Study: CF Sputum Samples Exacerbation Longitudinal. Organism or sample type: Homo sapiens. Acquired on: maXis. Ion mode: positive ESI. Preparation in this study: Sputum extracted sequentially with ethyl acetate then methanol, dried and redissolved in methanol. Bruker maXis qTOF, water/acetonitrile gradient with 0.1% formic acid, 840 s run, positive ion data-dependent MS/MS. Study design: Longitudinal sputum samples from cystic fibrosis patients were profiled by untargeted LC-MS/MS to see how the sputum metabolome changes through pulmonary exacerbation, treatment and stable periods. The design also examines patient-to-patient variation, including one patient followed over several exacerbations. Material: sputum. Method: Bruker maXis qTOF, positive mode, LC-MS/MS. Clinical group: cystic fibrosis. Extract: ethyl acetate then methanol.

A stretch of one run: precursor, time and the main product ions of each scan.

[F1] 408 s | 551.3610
551.362[1.000]
299.901[0.102]
222.042[0.099]
268.066[0.091]
400.069[0.091]
368.326[0.090]
365.307[0.088]
451.506[0.088]
451.468[0.087]
145.006[0.085]

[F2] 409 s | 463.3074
463.308[1.000]
339.234[0.140]
337.171[0.137]
354.921[0.104]
320.879[0.099]
290.895[0.094]
340.244[0.090]
366.868[0.088]
339.345[0.085]
324.882[0.084]

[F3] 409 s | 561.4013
561.403[1.000]
428.798[0.130]
417.324[0.118]
448.319[0.117]
399.850[0.107]
526.834[0.105]
266.036[0.102]
466.820[0.100]
390.364[0.098]
442.476[0.098]

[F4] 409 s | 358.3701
358.367[1.000]
340.357[0.457]
288.923[0.302]
297.901[0.245]
186.919[0.241]
299.912[0.223]
318.915[0.219]
320.873[0.216]
318.880[0.212]
135.083[0.205]

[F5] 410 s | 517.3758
517.372[1.000]
259.170[0.222]
103.038[0.205]
434.861[0.190]
515.385[0.190]
359.246[0.179]
107.094[0.176]
392.794[0.176]
345.110[0.170]
354.861[0.168]

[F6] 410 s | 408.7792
370.878[1.000]
292.901[0.714]
313.200[0.693]
321.214[0.679]
331.220[0.607]
290.854[0.586]
334.876[0.571]
362.384[0.521]
388.893[0.514]
107.967[0.500]

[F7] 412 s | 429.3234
429.323[1.000]
313.207[0.132]
331.215[0.113]
339.235[0.107]
137.098[0.083]
350.872[0.080]
277.171[0.079]
299.929[0.078]
324.337[0.077]
323.856[0.076]

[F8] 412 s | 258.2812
200.929[1.000]
216.930[0.439]
198.927[0.376]
236.946[0.376]
254.964[0.370]
252.945[0.327]
237.955[0.276]
234.941[0.218]
217.927[0.206]
248.941[0.191]

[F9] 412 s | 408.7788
331.223[1.000]
370.880[1.000]
313.213[0.956]
332.223[0.682]
337.383[0.655]
322.213[0.646]
380.789[0.637]
181.024[0.611]
282.913[0.611]
310.919[0.602]

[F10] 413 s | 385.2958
385.294[1.000]
279.885[0.300]
336.875[0.292]
326.052[0.267]
250.255[0.259]
313.204[0.259]
135.088[0.255]
180.959[0.255]
257.095[0.255]
144.037[0.251]

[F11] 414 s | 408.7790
331.218[1.000]
313.208[0.884]
352.866[0.723]
264.276[0.522]
295.198[0.522]
359.880[0.452]
274.919[0.419]
296.852[0.400]
336.181[0.400]
339.224[0.400]

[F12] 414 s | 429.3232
429.324[1.000]
313.204[0.922]
321.216[0.674]
177.976[0.532]
158.966[0.461]
222.030[0.461]
312.902[0.440]
290.902[0.433]
312.307[0.433]
298.287[0.426]

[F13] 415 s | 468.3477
294.318[1.000]
313.208[0.241]
370.898[0.233]
98.983[0.231]
313.336[0.226]
312.324[0.216]
295.321[0.206]
392.302[0.193]
360.802[0.185]
427.188[0.183]

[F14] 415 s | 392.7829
339.220[1.000]
276.894[0.514]
341.872[0.509]
331.215[0.474]
368.880[0.440]
305.890[0.423]
362.770[0.411]
236.927[0.400]
373.266[0.400]
382.298[0.400]

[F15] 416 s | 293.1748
136.932[1.000]
118.921[0.747]
154.943[0.413]
194.979[0.256]
198.976[0.224]
98.990[0.172]
209.153[0.170]
233.001[0.170]
260.924[0.167]
269.927[0.167]

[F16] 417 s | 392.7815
339.221[1.000]
321.221[0.830]
331.211[0.714]
357.240[0.653]
154.944[0.605]
325.234[0.599]
328.896[0.531]
360.874[0.531]
310.918[0.490]
340.020[0.476]

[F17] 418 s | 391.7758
339.227[1.000]
149.023[0.724]
311.920[0.560]
321.209[0.552]
262.258[0.492]
331.206[0.485]
335.043[0.463]
317.006[0.448]
190.910[0.440]
365.866[0.440]

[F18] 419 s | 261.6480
236.947[1.000]
200.926[0.481]
162.935[0.418]
187.090[0.402]
200.958[0.365]
230.934[0.365]
213.938[0.354]
218.934[0.354]
191.941[0.344]
170.968[0.339]

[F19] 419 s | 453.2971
453.298[1.000]
399.174[0.256]
370.874[0.235]
388.888[0.203]
321.215[0.201]
393.792[0.192]
410.849[0.189]
333.879[0.186]
372.866[0.186]
450.796[0.186]

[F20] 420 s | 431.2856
431.284[1.000]
311.296[0.591]
429.322[0.512]
339.223[0.450]
295.188[0.313]
291.914[0.278]
313.204[0.275]
177.106[0.251]
388.909[0.247]
364.262[0.234]

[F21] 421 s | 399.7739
339.225[1.000]
321.210[0.503]
313.210[0.441]
340.223[0.331]
357.241[0.313]
322.218[0.248]
290.896[0.241]
297.181[0.198]
163.021[0.175]
279.928[0.168]

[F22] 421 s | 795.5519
795.550[1.000]
184.077[0.486]
727.104[0.116]
573.471[0.114]
635.832[0.114]
329.193[0.108]
452.848[0.108]
720.743[0.104]
729.247[0.100]
661.703[0.098]

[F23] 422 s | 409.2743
409.270[1.000]
331.221[0.831]
313.209[0.606]
373.266[0.579]
326.947[0.519]
368.886[0.503]
332.225[0.486]
339.225[0.443]
397.751[0.388]
378.362[0.383]

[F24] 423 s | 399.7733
339.224[1.000]
321.213[0.988]
313.211[0.741]
295.196[0.664]
331.223[0.583]
340.227[0.409]
365.242[0.406]
232.148[0.290]
286.890[0.278]
360.443[0.259]

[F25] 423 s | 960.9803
237.124[1.000]
826.658[0.539]
799.814[0.500]
746.677[0.492]
135.007[0.445]
319.157[0.438]
402.193[0.438]
835.637[0.414]
697.425[0.406]
120.084[0.391]

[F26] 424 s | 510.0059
104.109[1.000]
386.731[0.626]
446.837[0.593]
402.876[0.577]
480.733[0.561]
449.871[0.553]
184.073[0.545]
380.859[0.520]
425.992[0.504]
209.079[0.480]

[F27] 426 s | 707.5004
707.502[1.000]
184.077[0.347]
572.771[0.191]
510.814[0.185]
576.755[0.185]
185.079[0.182]
515.815[0.178]
486.761[0.175]
579.755[0.172]
423.363[0.169]

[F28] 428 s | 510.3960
184.075[1.000]
510.393[0.871]
104.107[0.728]
241.100[0.640]
508.384[0.578]
240.101[0.538]
183.064[0.490]
353.835[0.449]
132.970[0.422]
105.113[0.415]

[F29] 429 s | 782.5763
184.075[1.000]
723.494[0.595]
782.571[0.541]
599.505[0.457]
146.983[0.323]
724.517[0.286]
600.515[0.262]
389.309[0.254]
725.512[0.207]
711.548[0.183]

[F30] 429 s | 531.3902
531.392[1.000]
473.300[0.080]
396.807[0.069]
163.016[0.060]
300.867[0.060]
455.316[0.060]
512.822[0.060]
104.110[0.059]
270.915[0.059]
409.788[0.057]

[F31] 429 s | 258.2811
200.932[1.000]
234.946[0.546]
212.921[0.534]
218.933[0.509]
216.936[0.448]
136.940[0.423]
248.944[0.423]
198.918[0.411]
204.107[0.386]
157.924[0.362]

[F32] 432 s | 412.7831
339.223[1.000]
321.210[0.595]
337.207[0.381]
370.891[0.272]
369.155[0.265]
365.251[0.231]
360.900[0.228]
357.237[0.224]
370.265[0.221]
371.889[0.221]

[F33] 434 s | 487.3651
487.365[1.000]
439.346[0.100]
295.941[0.089]
275.107[0.085]
264.267[0.083]
308.905[0.079]
134.998[0.078]
439.246[0.078]
449.204[0.078]
400.794[0.076]

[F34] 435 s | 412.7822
339.224[1.000]
321.214[0.510]
370.891[0.409]
148.007[0.371]
292.908[0.311]
337.203[0.304]
149.006[0.290]
301.139[0.273]
381.281[0.266]
320.854[0.262]

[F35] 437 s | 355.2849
355.284[1.000]
292.830[0.540]
292.901[0.525]
229.081[0.511]
234.947[0.460]
248.947[0.460]
248.919[0.423]
167.107[0.401]
285.173[0.401]
276.896[0.387]

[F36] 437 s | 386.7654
313.207[1.000]
140.970[0.472]
318.894[0.472]
285.920[0.428]
292.932[0.400]
331.215[0.400]
239.138[0.395]
279.179[0.383]
137.061[0.333]
312.954[0.333]

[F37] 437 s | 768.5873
184.075[1.000]
627.546[0.206]
766.579[0.192]
709.530[0.160]
707.512[0.152]
711.492[0.138]
709.511[0.134]
710.523[0.132]
708.519[0.122]
683.531[0.112]

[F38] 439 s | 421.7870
339.224[1.000]
321.216[0.934]
313.206[0.422]
331.220[0.355]
419.263[0.338]
295.190[0.335]
357.232[0.225]
358.247[0.225]
351.850[0.217]
163.016[0.194]

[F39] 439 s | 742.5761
184.075[1.000]
164.006[0.147]
683.505[0.146]
740.550[0.108]
603.553[0.094]
684.505[0.086]
623.184[0.084]
197.189[0.070]
562.812[0.069]
583.797[0.069]

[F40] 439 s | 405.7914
313.207[1.000]
295.196[0.972]
321.220[0.869]
331.213[0.818]
184.069[0.619]
293.184[0.523]
359.260[0.483]
337.207[0.477]
264.269[0.472]
238.957[0.438]

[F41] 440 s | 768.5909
184.075[1.000]
768.585[0.427]
627.531[0.312]
709.517[0.299]
164.008[0.266]
149.134[0.183]
707.501[0.168]
563.560[0.166]
155.180[0.153]
238.133[0.146]

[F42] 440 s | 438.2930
438.290[1.000]
321.212[0.329]
334.235[0.275]
392.289[0.275]
339.226[0.267]
337.207[0.264]
377.824[0.248]
397.259[0.240]
406.239[0.236]
144.073[0.233]

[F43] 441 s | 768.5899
184.074[1.000]
709.515[0.356]
768.585[0.297]
707.503[0.215]
341.304[0.212]
766.552[0.205]
226.962[0.198]
708.508[0.193]
765.541[0.179]
627.535[0.170]

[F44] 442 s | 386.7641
276.122[1.000]
316.754[0.953]
355.249[0.941]
364.265[0.941]
313.212[0.929]
365.676[0.776]
331.220[0.765]
149.087[0.741]
180.074[0.729]
190.981[0.718]

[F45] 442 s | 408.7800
331.220[1.000]
313.207[0.818]
295.195[0.674]
332.231[0.390]
359.359[0.347]
388.897[0.343]
367.818[0.309]
330.874[0.275]
355.277[0.275]
292.903[0.267]

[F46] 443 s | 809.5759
184.075[1.000]
809.574[0.470]
627.543[0.225]
625.521[0.176]
742.599[0.168]
208.007[0.152]
605.549[0.152]
626.534[0.132]
707.183[0.132]
628.551[0.126]

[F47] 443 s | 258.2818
236.945[1.000]
194.912[0.591]
252.951[0.503]
238.022[0.420]
128.064[0.354]
208.923[0.348]
217.945[0.348]
237.936[0.343]
200.943[0.332]
218.939[0.315]

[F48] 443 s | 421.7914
339.222[1.000]
313.208[0.319]
357.236[0.273]
284.915[0.216]
332.135[0.207]
220.940[0.204]
382.274[0.204]
339.392[0.201]
163.121[0.198]
316.924[0.193]

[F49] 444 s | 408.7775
339.222[1.000]
295.196[0.945]
331.215[0.904]
184.074[0.794]
321.210[0.740]
296.202[0.719]
370.882[0.712]
313.208[0.706]
340.222[0.568]
287.686[0.548]

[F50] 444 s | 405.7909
295.198[1.000]
364.263[0.657]
331.219[0.588]
313.208[0.537]
343.200[0.486]
337.213[0.457]
372.754[0.428]
339.228[0.423]
349.226[0.383]
323.702[0.377]

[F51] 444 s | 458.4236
325.315[1.000]
156.139[0.578]
223.962[0.567]
174.148[0.519]
309.220[0.380]
331.827[0.342]
175.152[0.326]
98.096[0.321]
254.949[0.315]
347.206[0.310]

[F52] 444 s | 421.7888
339.223[1.000]
321.214[0.997]
322.217[0.309]
295.202[0.292]
340.223[0.267]
269.080[0.229]
410.159[0.229]
313.206[0.222]
343.205[0.219]
378.780[0.219]

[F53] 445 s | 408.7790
313.207[1.000]
339.230[0.565]
263.175[0.561]
331.224[0.521]
295.195[0.516]
184.075[0.435]
337.211[0.435]
361.210[0.390]
322.236[0.325]
121.066[0.264]

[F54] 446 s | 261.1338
236.949[1.000]
254.956[0.661]
200.925[0.640]
218.943[0.602]
238.947[0.495]
230.928[0.387]
191.937[0.355]
237.954[0.349]
182.981[0.306]
250.951[0.306]

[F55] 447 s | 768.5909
184.075[1.000]
768.595[0.350]
709.524[0.222]
707.499[0.218]
766.579[0.182]
710.524[0.178]
628.546[0.141]
124.999[0.133]
479.334[0.133]
561.497[0.133]

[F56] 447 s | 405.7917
339.230[1.000]
313.212[0.818]
337.206[0.648]
295.199[0.612]
184.076[0.527]
328.389[0.442]
356.197[0.430]
364.267[0.430]
331.214[0.424]
125.004[0.418]

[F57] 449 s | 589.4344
589.432[1.000]
458.685[0.070]
507.410[0.063]
295.215[0.062]
388.836[0.062]
587.337[0.062]
482.721[0.060]
518.344[0.059]
443.255[0.056]
104.104[0.055]

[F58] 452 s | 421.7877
339.221[1.000]
321.211[0.717]
296.201[0.397]
340.224[0.367]
331.218[0.359]
380.285[0.325]
104.108[0.287]
229.078[0.287]
256.129[0.287]
337.207[0.287]

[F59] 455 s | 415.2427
313.205[1.000]
339.222[0.733]
166.067[0.444]
295.198[0.436]
331.221[0.414]
321.216[0.376]
322.213[0.361]
413.332[0.350]
136.931[0.346]
240.029[0.346]

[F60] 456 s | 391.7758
339.224[1.000]
331.220[0.764]
261.148[0.500]
279.093[0.472]
115.091[0.465]
321.213[0.458]
259.151[0.438]
373.377[0.424]
298.927[0.417]
350.880[0.417]
